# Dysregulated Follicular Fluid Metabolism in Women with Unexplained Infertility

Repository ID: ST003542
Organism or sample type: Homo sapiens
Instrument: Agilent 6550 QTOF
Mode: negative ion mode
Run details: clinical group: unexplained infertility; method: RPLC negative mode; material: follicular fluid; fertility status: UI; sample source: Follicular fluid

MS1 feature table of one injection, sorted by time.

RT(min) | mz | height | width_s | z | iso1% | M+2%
6.48 | 507.2823 | 1.3e3 | 39 | - | - | -
6.48 | 445.1797 | 1.0e3 | 62 | - | - | -
6.48 | 267.8416 | 9.7e2 | 25 | - | - | -
6.48 | 490.0365 | 7.3e2 | 24 | - | - | -
6.48 | 473.1418 | 6.6e2 | 14 | - | - | -
6.54 | 304.9810 | 3.8e3 | 95 | - | - | -
6.54 | 171.1338 | 1.8e3 | 20 | - | - | -
6.54 | 260.9892 | 1.7e3 | 81 | - | - | -
6.54 | 229.0032 | 1.1e3 | 22 | - | - | -
6.54 | 461.0715 | 1.0e3 | 50 | - | - | -
6.54 | 440.1290 | 9.6e2 | 52 | - | - | -
6.54 | 463.1477 | 9.5e2 | 27 | - | - | -
6.54 | 491.0993 | 7.9e2 | 20 | - | - | -
6.58 | 414.1955 | 4.3e3 | 79 | - | - | -
6.58 | 450.9966 | 2.4e3 | 25 | - | - | -
6.58 | 467.0027 | 2.1e3 | 32 | - | - | -
6.58 | 262.8493 | 9.8e2 | 49 | - | - | -
6.58 | 357.9900 | 7.5e2 | 28 | - | - | -
6.58 | 503.2284 | 5.9e2 | 17 | - | - | -
6.62 | 481.1552 | 4.1e3 | 85 | - | - | -
6.62 | 412.9880 | 2.6e3 | 62 | - | - | -
6.62 | 141.8645 | 2.2e3 | 222 | - | - | -
6.62 | 407.1326 | 2.0e3 | 30 | - | - | -
6.62 | 759.3077 | 2.0e3 | 39 | 1 | 42 | -
6.62 | 395.1969 | 1.6e3 | 52 | - | - | -
6.62 | 489.0836 | 1.5e3 | 20 | - | - | -
6.62 | 361.2284 | 1.5e3 | 28 | - | - | -
6.62 | 386.2309 | 1.3e3 | 27 | - | - | -
6.62 | 271.8288 | 1.1e3 | 99 | - | - | -
6.62 | 594.9848 | 8.2e2 | 16 | - | - | -
6.66 | 421.2065 | 4.8e3 | 29 | 1 | 31 | 39
6.66 | 385.2227 | 4.3e3 | 24 | - | - | -
6.66 | 398.9952 | 2.5e3 | 77 | - | - | -
6.66 | 458.9949 | 1.9e3 | 59 | - | - | -
6.66 | 236.9867 | 1.6e3 | 22 | - | - | -
6.66 | 198.9941 | 1.3e3 | 35 | - | - | -
6.66 | 460.1998 | 1.2e3 | 11 | - | - | -
6.66 | 486.0820 | 1.2e3 | 35 | - | - | -
6.72 | 322.9877 | 3.0e3 | 70 | - | - | -
6.72 | 432.1775 | 2.9e3 | 20 | 1 | 28 | -
6.72 | 388.9889 | 2.3e3 | 83 | - | - | -
6.72 | 737.3271 | 2.0e3 | 42 | 1 | 50 | -
6.72 | 755.3468 | 1.2e3 | 21 | - | - | -
6.72 | 433.9986 | 1.2e3 | 28 | - | - | -
6.72 | 559.0040 | 1.0e3 | 19 | - | - | -
6.72 | 409.1307 | 9.3e2 | 20 | - | - | -
6.72 | 465.0860 | 8.1e2 | 23 | - | - | -
6.72 | 165.8337 | 7.4e2 | 25 | - | - | -
6.76 | 179.8371 | 2.6e3 | 220 | - | - | -
6.76 | 481.0622 | 2.3e3 | 75 | - | - | -
6.76 | 437.0024 | 2.1e3 | 52 | - | - | -
6.76 | 306.9893 | 2.0e3 | 22 | - | - | -
6.76 | 233.1492 | 1.8e3 | 37 | - | - | -
6.76 | 232.9791 | 1.6e3 | 17 | - | - | -
6.76 | 315.1912 | 1.4e3 | 79 | - | - | -
6.76 | 561.1678 | 1.3e3 | 37 | - | - | -
6.76 | 553.1392 | 1.1e3 | 28 | - | - | -
6.76 | 283.2550 | 1.0e3 | 19 | - | - | -
6.76 | 355.1581 | 9.7e2 | 28 | - | - | -
6.76 | 359.9883 | 7.9e2 | 30 | - | - | -
6.76 | 443.0949 | 7.8e2 | 46 | - | - | -
6.81 | 487.0771 | 3.4e3 | 68 | - | - | -
6.81 | 479.0395 | 3.1e3 | 25 | - | - | -
6.81 | 459.1939 | 2.7e3 | 40 | - | - | -
6.81 | 225.8401 | 2.4e3 | 201 | - | - | -
6.81 | 474.9971 | 1.8e3 | 71 | - | - | -
6.81 | 761.3220 | 1.6e3 | 37 | 1 | 51 | -
6.81 | 610.4083 | 1.3e3 | 11 | - | - | -
6.81 | 197.1495 | 1.2e3 | 21 | - | - | -
6.81 | 495.2433 | 1.2e3 | 31 | - | - | -
6.81 | 188.9927 | 1.1e3 | 27 | - | - | -
6.81 | 143.8827 | 9.5e2 | 34 | - | - | -
6.81 | 598.9873 | 9.4e2 | 22 | - | - | -
6.81 | 309.1671 | 9.1e2 | 38 | - | - | -
6.81 | 441.1960 | 9.0e2 | 23 | - | - | -
6.81 | 319.2210 | 8.1e2 | 20 | - | - | -
6.81 | 269.1253 | 8.1e2 | 35 | - | - | -
6.81 | 499.1243 | 7.2e2 | 30 | - | - | -
6.85 | 485.0771 | 3.4e3 | 42 | - | - | -
6.85 | 447.1532 | 2.1e3 | 19 | 1 | 33 | -
6.85 | 268.9867 | 2.0e3 | 132 | - | - | -
6.85 | 489.0907 | 1.8e3 | 34 | - | - | -
6.85 | 529.0078 | 1.4e3 | 45 | - | - | -
6.85 | 551.0030 | 1.3e3 | 52 | - | - | -
6.85 | 233.8569 | 1.2e3 | 115 | - | - | -
6.85 | 409.1614 | 1.1e3 | 65 | - | - | -
6.85 | 461.9966 | 1.0e3 | 30 | - | - | -
6.85 | 333.1999 | 1.0e3 | 26 | - | - | -
6.85 | 459.9980 | 9.8e2 | 19 | - | - | -
6.85 | 491.0913 | 8.8e2 | 28 | - | - | -
6.90 | 529.2645 | 2.5e3 | 23 | 1 | 44 | 29
6.90 | 268.9903 | 1.9e3 | 62 | - | - | -
6.90 | 497.0052 | 1.9e3 | 58 | - | - | -
6.90 | 739.3405 | 1.8e3 | 37 | 1 | 58 | -
6.90 | 327.2104 | 1.7e3 | 37 | - | - | -
6.90 | 335.2154 | 1.5e3 | 45 | - | - | -
6.90 | 325.1422 | 1.3e3 | 57 | - | - | -
6.90 | 115.9170 | 1.2e3 | 156 | - | - | -
6.90 | 152.9917 | 1.0e3 | 72 | - | - | -
6.93 | 241.1754 | 4.0e3 | 40 | 1 | 23 | -
6.93 | 392.9839 | 2.3e3 | 17 | - | - | -
6.93 | 220.8462 | 2.3e3 | 242 | - | - | -
6.93 | 504.9960 | 2.2e3 | 48 | - | - | -
6.93 | 359.2127 | 1.2e3 | 37 | - | - | -
7.00 | 311.2157 | 4.4e3 | 45 | 1 | 24 | -
7.00 | 522.2499 | 1.7e3 | 27 | - | - | -
7.00 | 186.9949 | 1.6e3 | 104 | - | - | -
7.00 | 567.2255 | 1.3e3 | 27 | - | - | -
7.00 | 569.2405 | 1.3e3 | 19 | - | - | -
7.00 | 593.0101 | 1.2e3 | 16 | - | - | -
7.00 | 336.1705 | 1.1e3 | 21 | - | - | -
7.00 | 605.0027 | 1.1e3 | 30 | - | - | -
7.00 | 384.1768 | 7.7e2 | 45 | - | - | -
7.04 | 246.9921 | 2.3e3 | 116 | - | - | -
7.04 | 306.9847 | 2.2e3 | 68 | - | - | -
7.04 | 326.9819 | 2.0e3 | 31 | - | - | -
7.04 | 483.0639 | 1.7e3 | 29 | - | - | -
7.04 | 460.2793 | 1.2e3 | 30 | - | - | -
7.04 | 377.2419 | 1.1e3 | 26 | - | - | -
7.04 | 605.2719 | 1.1e3 | 16 | - | - | -
7.04 | 532.2811 | 6.5e2 | 17 | - | - | -
7.09 | 446.2820 | 3.9e3 | 29 | - | - | -
7.09 | 434.9949 | 2.7e3 | 89 | - | - | -
7.09 | 344.9891 | 2.5e3 | 116 | - | - | -
7.09 | 270.9831 | 1.8e3 | 49 | - | - | -
7.09 | 159.8544 | 1.2e3 | 157 | - | - | -
7.09 | 181.8338 | 1.0e3 | 177 | - | - | -
7.16 | 464.9976 | 2.6e3 | 65 | - | - | -
7.16 | 310.9873 | 2.5e3 | 193 | - | - | -
7.16 | 312.9900 | 1.9e3 | 113 | - | - | -
7.16 | 485.1677 | 1.8e3 | 19 | - | - | -
7.16 | 142.9886 | 1.7e3 | 73 | - | - | -
7.16 | 309.2000 | 1.2e3 | 84 | - | - | -
7.16 | 379.2385 | 6.9e2 | 19 | - | - | -
7.22 | 313.2309 | 4.1e3 | 39 | - | - | -
7.22 | 240.9844 | 2.1e3 | 106 | - | - | -
7.22 | 256.9985 | 1.4e3 | 54 | - | - | -
7.22 | 168.9866 | 1.1e3 | 111 | - | - | -
7.22 | 489.2871 | 1.1e3 | 38 | - | - | -
7.22 | 244.9970 | 1.1e3 | 101 | - | - | -
7.22 | 473.1590 | 1.0e3 | 26 | - | - | -
7.22 | 140.9141 | 8.8e2 | 56 | - | - | -
7.28 | 368.9870 | 4.2e3 | 139 | - | - | -
7.28 | 358.9876 | 3.6e3 | 171 | - | - | -
7.28 | 158.8422 | 3.3e3 | 260 | - | - | -
7.28 | 350.9901 | 2.7e3 | 198 | - | - | -
7.28 | 300.9891 | 2.6e3 | 77 | - | - | -
7.28 | 446.9958 | 2.5e3 | 68 | - | - | -
7.28 | 284.9891 | 2.3e3 | 178 | - | - | -
7.28 | 514.2746 | 1.7e3 | 36 | - | - | -
7.28 | 223.1646 | 1.6e3 | 46 | - | - | -
7.28 | 327.1562 | 1.4e3 | 96 | - | - | -
7.28 | 200.9932 | 1.1e3 | 43 | - | - | -
7.28 | 271.0127 | 9.6e2 | 46 | - | - | -
7.28 | 125.8696 | 9.5e2 | 36 | - | - | -
7.32 | 267.1900 | 4.4e3 | 54 | - | - | -
7.32 | 383.1790 | 3.6e3 | 79 | - | - | -
7.32 | 328.9829 | 3.6e3 | 159 | - | - | -
7.32 | 324.9869 | 3.2e3 | 221 | - | - | -
7.32 | 338.9898 | 2.7e3 | 172 | - | - | -
7.32 | 178.9884 | 2.3e3 | 124 | - | - | -
7.32 | 332.9857 | 2.2e3 | 180 | - | - | -
7.32 | 174.9514 | 2.2e3 | 242 | - | - | -
7.32 | 308.9865 | 2.1e3 | 28 | - | - | -
7.32 | 186.9934 | 1.9e3 | 121 | - | - | -
7.32 | 260.9872 | 1.8e3 | 99 | - | - | -
7.32 | 230.8767 | 1.7e3 | 100 | - | - | -
7.32 | 222.9943 | 1.6e3 | 45 | - | - | -
7.32 | 583.2454 | 1.6e3 | 28 | - | - | -
7.32 | 188.9948 | 1.2e3 | 59 | - | - | -
7.32 | 491.1857 | 8.8e2 | 46 | - | - | -
7.37 | 362.9908 | 3.8e3 | 157 | - | - | -
7.37 | 342.9828 | 3.7e3 | 168 | - | - | -
7.37 | 322.9885 | 3.5e3 | 129 | - | - | -
7.37 | 382.9913 | 3.2e3 | 172 | - | - | -
7.37 | 330.9849 | 3.0e3 | 190 | - | - | -
7.37 | 278.9833 | 2.7e3 | 199 | - | - | -
7.37 | 258.9889 | 2.1e3 | 77 | - | - | -
7.37 | 474.2307 | 2.0e3 | 36 | - | - | -
7.37 | 975.4167 | 1.7e3 | 28 | - | - | -
7.37 | 288.9844 | 1.7e3 | 40 | - | - | -
7.37 | 541.2838 | 1.0e3 | 13 | - | - | -
7.37 | 505.0835 | 8.5e2 | 35 | - | - | -
7.43 | 469.2950 | 5.3e3 | 43 | 1 | 31 | -
7.43 | 394.9882 | 3.8e3 | 147 | - | - | -
7.43 | 378.9881 | 3.8e3 | 84 | - | - | -
7.43 | 484.9981 | 3.0e3 | 34 | - | - | -
7.43 | 459.2669 | 9.4e2 | 51 | - | - | -
7.50 | 374.9852 | 4.4e3 | 146 | - | - | -
7.50 | 354.9833 | 4.1e3 | 123 | - | - | -
7.50 | 356.9868 | 3.8e3 | 190 | - | - | -
7.50 | 497.2863 | 3.2e3 | 26 | - | - | -
7.50 | 346.9879 | 3.0e3 | 170 | - | - | -
7.50 | 318.9849 | 2.6e3 | 84 | - | - | -
7.50 | 280.9864 | 2.6e3 | 164 | - | - | -
7.50 | 326.9865 | 2.5e3 | 124 | - | - | -
7.50 | 228.8797 | 2.4e3 | 154 | - | - | -
7.50 | 282.9751 | 2.1e3 | 32 | - | - | -
7.50 | 294.9849 | 2.0e3 | 171 | - | - | -
7.50 | 604.2439 | 1.7e3 | 31 | - | - | -
